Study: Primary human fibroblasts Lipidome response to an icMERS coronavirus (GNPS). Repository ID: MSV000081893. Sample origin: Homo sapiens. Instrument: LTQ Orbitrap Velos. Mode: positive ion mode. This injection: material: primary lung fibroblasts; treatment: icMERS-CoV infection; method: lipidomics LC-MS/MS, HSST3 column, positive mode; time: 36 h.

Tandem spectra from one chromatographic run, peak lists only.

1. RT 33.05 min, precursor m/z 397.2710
strong (>30%): 323.304 341.323 354.403 360.401 368.389 378.343 379.328
medium (5-30%): 109.041 123.164 137.095 151.127 152.121 166.131 193.201 194.185 337.255 338.316 340.386 351.310 361.395 369.350 380.417

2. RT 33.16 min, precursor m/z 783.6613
strong (>30%): 184.073
medium (5-30%): 146.981 185.076 578.519 600.502
weak (<5%): 124.999 207.997 724.490

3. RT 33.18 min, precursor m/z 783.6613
strong (>30%): 723.548 724.649 765.594
medium (5-30%): 184.042 499.355 600.568 605.567 627.725 686.655 689.495 707.540 725.613 747.444 766.642 774.774
weak (<5%): 604.629 641.840 655.413 685.676 737.622 748.604 749.601

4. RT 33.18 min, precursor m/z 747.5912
strong (>30%): 747.590
medium (5-30%): 184.073 481.329
weak (<5%): 157.066 185.077 406.297 407.293 441.338 463.218 463.318 480.333

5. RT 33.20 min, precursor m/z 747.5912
strong (>30%): 407.356
medium (5-30%): 406.400 463.341 481.445 629.642 649.729 729.722

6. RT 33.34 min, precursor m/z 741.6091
strong (>30%): 706.701
medium (5-30%): 401.342 440.369 457.169 459.222 643.553 681.664 682.625 683.585 703.638 705.561 723.661 724.637
weak (<5%): 270.294 549.436 600.584 607.537 667.642 685.611 697.818 707.503 709.663

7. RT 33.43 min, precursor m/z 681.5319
strong (>30%): 323.288 397.348
medium (5-30%): 663.667
weak (<5%): 324.401 341.201 379.281 398.313 415.303 625.646 651.734

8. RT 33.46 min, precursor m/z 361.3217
strong (>30%): 343.290
medium (5-30%): 344.169
weak (<5%): 165.103 259.108 305.226 326.293 341.357

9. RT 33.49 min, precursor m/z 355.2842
strong (>30%): 130.977 243.141 299.183 337.286
medium (5-30%): 113.045 233.160 242.151 267.130 295.287 309.351 310.320 313.331 327.362 336.371 338.292
weak (<5%): 229.199 239.283 244.083 281.227 297.318 311.220 319.349

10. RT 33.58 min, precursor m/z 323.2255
strong (>30%): 305.263
medium (5-30%): 109.050 123.017 125.060 137.181 151.160 168.209 179.186 207.192 221.109 239.164 263.253 267.259 277.306 281.321 287.315 291.289 306.222
weak (<5%): 169.167 197.177 237.243 253.290

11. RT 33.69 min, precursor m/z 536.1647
strong (>30%): 149.044 281.050 299.061 344.975
medium (5-30%): 167.055 221.084 223.063 225.042 239.094 326.965 341.016 359.027 415.035
weak (<5%): 147.065 283.030 355.069 363.336 417.856

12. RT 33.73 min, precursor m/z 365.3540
strong (>30%): 347.351 365.356
medium (5-30%): 329.302
weak (<5%): 109.140 123.088 137.159 151.095 155.087 163.196 165.151 179.107 189.184 207.227 239.194 263.317 267.245 277.298 305.219 307.285 309.269 337.299 348.293

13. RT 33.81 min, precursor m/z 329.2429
strong (>30%): 251.137 253.031 273.153 311.282
medium (5-30%): 175.091 181.193 185.179 187.218 189.177 197.215 203.137 217.249 219.234 231.190 243.298 245.301 255.268 269.258 287.303 297.277 312.351

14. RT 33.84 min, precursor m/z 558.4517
strong (>30%): 540.495 541.454
medium (5-30%): 271.255 323.120 425.416 442.454 457.549 473.396 484.533 495.487 497.704 498.475 499.394 500.568 513.472 514.886 515.561 522.531 523.477 529.327 539.531 549.742

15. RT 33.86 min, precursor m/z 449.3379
strong (>30%): 391.399 393.232 431.418
medium (5-30%): 375.348 389.414 403.429 407.448 413.385 417.388 430.493 432.340
weak (<5%): 123.033 209.169 307.337 323.342 327.385 335.394 347.363 404.424 405.390 419.404 421.414

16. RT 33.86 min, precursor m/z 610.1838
strong (>30%): 355.069
medium (5-30%): 149.044 221.083 239.094 281.050 285.009 299.061 400.984 415.035 418.994
weak (<5%): 167.055 225.042 266.998 344.975 373.079 489.054

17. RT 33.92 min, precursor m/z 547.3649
strong (>30%): 515.313 529.602 530.434
medium (5-30%): 397.456 400.396 428.397 445.351 459.426 462.021 487.489 488.458 489.497 491.358 511.653 528.768 538.951
weak (<5%): 421.424 457.653 473.438 490.495 501.539 503.712

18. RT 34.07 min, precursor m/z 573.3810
strong (>30%): 515.461 555.512
medium (5-30%): 384.393 419.413 461.453 488.318 497.407 499.170 501.876 502.511 510.546 513.425 516.579 517.456 527.646 528.840 537.568 538.523 554.582 556.602 564.340 565.091

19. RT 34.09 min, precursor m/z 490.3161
strong (>30%): 377.186 378.190 434.252
medium (5-30%): 252.167 321.124 322.127 433.248 490.314
weak (<5%): 233.153 234.156 251.164 253.170

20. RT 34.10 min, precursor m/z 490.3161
strong (>30%): 434.315 473.413
medium (5-30%): 378.247 433.350 472.560
weak (<5%): 377.292 435.277

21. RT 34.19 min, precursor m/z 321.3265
strong (>30%): 265.103 303.309
medium (5-30%): 111.122 123.167 125.073 153.100 165.208 177.174 195.232 205.251 207.256 263.293 285.315 304.134
weak (<5%): 137.104 181.185 223.209 261.267

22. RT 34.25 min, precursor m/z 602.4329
strong (>30%): 515.378 583.517 584.550 585.611
medium (5-30%): 270.299 463.485 486.209 489.425 516.337 517.502 521.556 529.564 530.794 539.305 541.752 542.450 543.518 544.496 546.542 567.575 570.141 593.307

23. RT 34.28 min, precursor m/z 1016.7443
strong (>30%): 227.132
medium (5-30%): 271.211 359.209 999.800
weak (<5%): 255.232 315.325

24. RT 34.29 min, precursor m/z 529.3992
strong (>30%): 417.217 473.280
medium (5-30%): 211.051 267.113 361.156

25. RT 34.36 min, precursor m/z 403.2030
strong (>30%): 347.134
medium (5-30%): 329.193 385.322
weak (<5%): 286.283 291.029 347.776 384.391 386.335

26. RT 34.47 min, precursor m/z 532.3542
strong (>30%): 476.323 514.507 515.386
medium (5-30%): 420.367 447.377 472.456 473.448 475.482 497.392 500.461 513.605
weak (<5%): 221.095 264.150 378.345 433.323 446.473 462.415 471.164 479.395 485.400 504.553 516.117

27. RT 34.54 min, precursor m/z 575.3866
strong (>30%): 516.537 557.565
medium (5-30%): 463.541 487.692 489.663 490.518 493.563 513.472 515.425 517.569 518.445 529.846 530.615 539.497 540.458 556.683 558.560 566.592
weak (<5%): 307.290 445.107 501.454 531.599

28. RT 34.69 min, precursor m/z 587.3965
strong (>30%): 569.543
medium (5-30%): 321.303 327.277 363.405 369.419 401.433 451.016 475.498 485.651 499.505 513.428 515.398 527.527 529.537 531.456 541.402 543.626 551.448 552.583 557.552 568.854 570.546

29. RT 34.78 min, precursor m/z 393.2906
strong (>30%): 149.033 150.014 151.013 280.170 281.262 335.378 375.369
medium (5-30%): 71.068 113.101 114.124 136.158 165.202 167.022 168.028 169.098 261.077 262.174 263.176 279.224 351.405 374.450 376.302

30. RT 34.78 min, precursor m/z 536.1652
strong (>30%): 149.044 281.050 299.061 415.035
medium (5-30%): 104.107 167.055 184.073 221.083 223.063 239.094 240.099 341.017 344.975 359.027
weak (<5%): 147.065 181.026 225.042 326.964 355.069 503.105

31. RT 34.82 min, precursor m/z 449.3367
strong (>30%): 123.139 137.151 263.256 347.273 359.399 373.428 376.343 389.390 391.442 393.182 403.440 407.444 417.449 419.490 432.438 433.268
medium (5-30%): 149.196 247.192 249.298 253.298 375.430 421.444

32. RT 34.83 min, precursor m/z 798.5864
strong (>30%): 184.073 207.997
medium (5-30%): 120.965 169.833 177.962 210.108 224.154 263.189 363.199 393.263 405.454 437.311 503.188 549.303 553.646 554.607 591.532 647.083 664.723 672.872 716.894 756.289

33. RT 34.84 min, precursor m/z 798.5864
strong (>30%): 591.683 613.680 711.626 739.626 780.733 781.740
medium (5-30%): 208.091 309.288 391.423 413.396 592.608 615.719 643.520 657.601 700.706 713.399 724.671 737.683 738.869 762.782 766.516 776.768

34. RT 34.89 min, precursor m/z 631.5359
strong (>30%): 631.534
medium (5-30%): 476.405 519.409
weak (<5%): 156.138 363.273 364.280 390.296 475.396 477.408 502.420 518.403

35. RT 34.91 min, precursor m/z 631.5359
strong (>30%): 519.466
medium (5-30%): 476.469 518.480
weak (<5%): 364.384 390.408 477.534 502.578 520.351 613.524

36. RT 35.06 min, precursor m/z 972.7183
strong (>30%): 227.182
medium (5-30%): 228.099 271.229 359.276 955.829
weak (<5%): 255.245 315.306 955.174

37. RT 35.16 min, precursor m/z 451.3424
strong (>30%): 433.483
medium (5-30%): 391.412 392.381 405.451 415.486 419.458 434.426
weak (<5%): 149.111 151.136 165.158 179.145 183.166 325.255 335.330 349.415 363.372 375.425 377.440 406.727 416.326 421.445 432.432

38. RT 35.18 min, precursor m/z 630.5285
strong (>30%): 518.474
medium (5-30%): 475.456 476.473
weak (<5%): 363.378 519.481 612.554

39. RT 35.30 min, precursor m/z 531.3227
strong (>30%): 475.301
medium (5-30%): 419.223
weak (<5%): 513.548

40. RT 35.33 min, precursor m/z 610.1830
strong (>30%): 149.044 221.083 239.094 285.009 299.061 355.068
medium (5-30%): 167.055 225.042 266.998 281.050 344.975 400.983 415.035 418.994
weak (<5%): 147.065 268.976 311.292 326.965 339.037 359.028

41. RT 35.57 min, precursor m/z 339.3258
strong (>30%): 95.085 97.101 109.101 111.116 121.101 123.117 135.116 283.168 321.313
medium (5-30%): 99.080 107.085 113.096 125.132 137.132 149.132 151.147 163.148 177.162 227.104 279.118 303.303 311.236

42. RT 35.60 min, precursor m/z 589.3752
strong (>30%): 530.429
medium (5-30%): 292.201 347.338 531.431 589.371
weak (<5%): 106.903 110.923 123.041 198.861 221.978

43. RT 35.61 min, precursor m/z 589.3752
strong (>30%): 529.551 530.530 571.548
medium (5-30%): 323.188 499.409 501.484 504.296 515.563 531.548 541.558 543.720 553.616 557.520 572.481 580.927
weak (<5%): 419.386 427.242 487.835 491.529 527.570 533.479 545.600

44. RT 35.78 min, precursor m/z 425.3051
strong (>30%): 369.281 381.385 407.435
medium (5-30%): 219.142 233.235 267.244 313.233 323.391 341.339 365.364 367.329 393.459 397.301 406.501 408.440
weak (<5%): 309.331 327.223 351.340 355.369 366.390 370.315 378.395

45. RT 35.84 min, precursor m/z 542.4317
strong (>30%): 341.323 342.326 542.429
medium (5-30%): 123.116 124.120 340.320
weak (<5%): 125.123 241.142 283.262 284.265 285.269 300.288 301.292 302.295 367.339 368.341 424.405

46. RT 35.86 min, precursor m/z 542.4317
strong (>30%): 340.373 341.337 342.314
weak (<5%): 123.125 283.256 284.265 300.303 301.266 367.416 423.449 424.483

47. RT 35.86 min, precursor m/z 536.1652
strong (>30%): 149.044 281.050 299.061 344.975
medium (5-30%): 104.107 167.055 184.073 221.083 223.063 225.042 239.094 326.965 341.017 359.027 415.035
weak (<5%): 124.999 147.065 181.025 240.099 283.029 355.068

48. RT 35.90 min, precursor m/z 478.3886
strong (>30%): 460.452 461.457
medium (5-30%): 268.273 300.342 323.331 365.389 391.324 404.672 418.447 419.363 420.404 421.344 422.425 431.456 442.420 443.393 446.491
weak (<5%): 266.300 271.304 405.343 417.488 435.348

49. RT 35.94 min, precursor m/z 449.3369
strong (>30%): 431.426
medium (5-30%): 389.336 391.411 413.402 417.441 419.505 432.396
weak (<5%): 123.139 177.223 191.237 249.186 323.255 375.379 376.371 390.082 392.385 393.360 403.469 405.477 407.393 430.429 433.129

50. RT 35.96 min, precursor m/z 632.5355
strong (>30%): 519.488 520.454
medium (5-30%): 476.494 477.466 478.476 518.524
weak (<5%): 364.283 365.374 614.600 617.557

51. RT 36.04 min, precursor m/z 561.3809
strong (>30%): 501.454 503.450 543.515
medium (5-30%): 361.361 375.437 433.476 445.422 448.478 462.509 476.363 487.461 499.542 502.492 505.461 515.518 516.529 525.553 527.451 529.552 533.622 542.663 544.423

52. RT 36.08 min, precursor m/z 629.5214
strong (>30%): 517.510
medium (5-30%): 431.405 475.506 487.500 518.494 543.577
weak (<5%): 364.362 461.435 476.487 599.580 611.612

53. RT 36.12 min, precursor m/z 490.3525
strong (>30%): 472.761 473.412
medium (5-30%): 151.150 273.140 329.300 434.334 455.468 471.703
weak (<5%): 378.411 430.480 432.475 454.778

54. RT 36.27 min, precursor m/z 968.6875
strong (>30%): 227.200
medium (5-30%): 171.137 255.231 283.262
weak (<5%): 111.044 199.168

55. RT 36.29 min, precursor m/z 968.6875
strong (>30%): 227.134 283.260
medium (5-30%): 255.178 950.841 951.889
weak (<5%): 575.499

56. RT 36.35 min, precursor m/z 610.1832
strong (>30%): 285.009 355.069
medium (5-30%): 149.044 167.055 221.084 239.094 281.050 299.061 344.975 400.983 415.035 418.994
weak (<5%): 225.042 266.998

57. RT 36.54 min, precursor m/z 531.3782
strong (>30%): 377.186 419.196 433.248
medium (5-30%): 227.082 321.123 363.137 475.257
weak (<5%): 95.085 109.101 111.116 264.914 269.092 292.201 308.328 325.157 489.309

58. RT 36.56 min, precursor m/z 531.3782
strong (>30%): 475.290
medium (5-30%): 419.230 513.489
weak (<5%): 471.330 473.457 489.420 514.494

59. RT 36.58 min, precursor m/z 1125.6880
strong (>30%): 369.180 885.458 995.576 1005.638 1039.883 1040.725 1066.053 1082.170 1116.665 1125.683
medium (5-30%): 483.504 546.498 610.479 614.711 778.369 840.538 919.793 920.710 966.719 1024.700 1078.818 1108.231

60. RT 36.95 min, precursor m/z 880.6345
strong (>30%): 227.160
medium (5-30%): 487.357 863.673
weak (<5%): 862.563

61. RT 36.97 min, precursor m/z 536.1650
strong (>30%): 149.044 281.050 299.061 344.975
medium (5-30%): 167.055 221.083 223.063 225.042 239.094 326.965 341.017 359.027 415.035
weak (<5%): 104.107 140.143 147.065 355.068

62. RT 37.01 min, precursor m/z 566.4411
strong (>30%): 548.576 549.578
medium (5-30%): 311.360 366.453 481.348 503.322 506.502 507.506 508.462 510.480 511.454 513.467 522.510 530.569 531.523 534.597
weak (<5%): 296.317 407.656 476.502 489.570 492.471 493.406

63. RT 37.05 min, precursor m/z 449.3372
strong (>30%): 431.404
medium (5-30%): 123.027 389.386 391.395 393.278 413.416 417.463 419.465 432.380
weak (<5%): 151.142 165.164 179.149 307.313 323.309 327.291 335.385 349.414 375.307 403.493 404.469 421.402 433.205
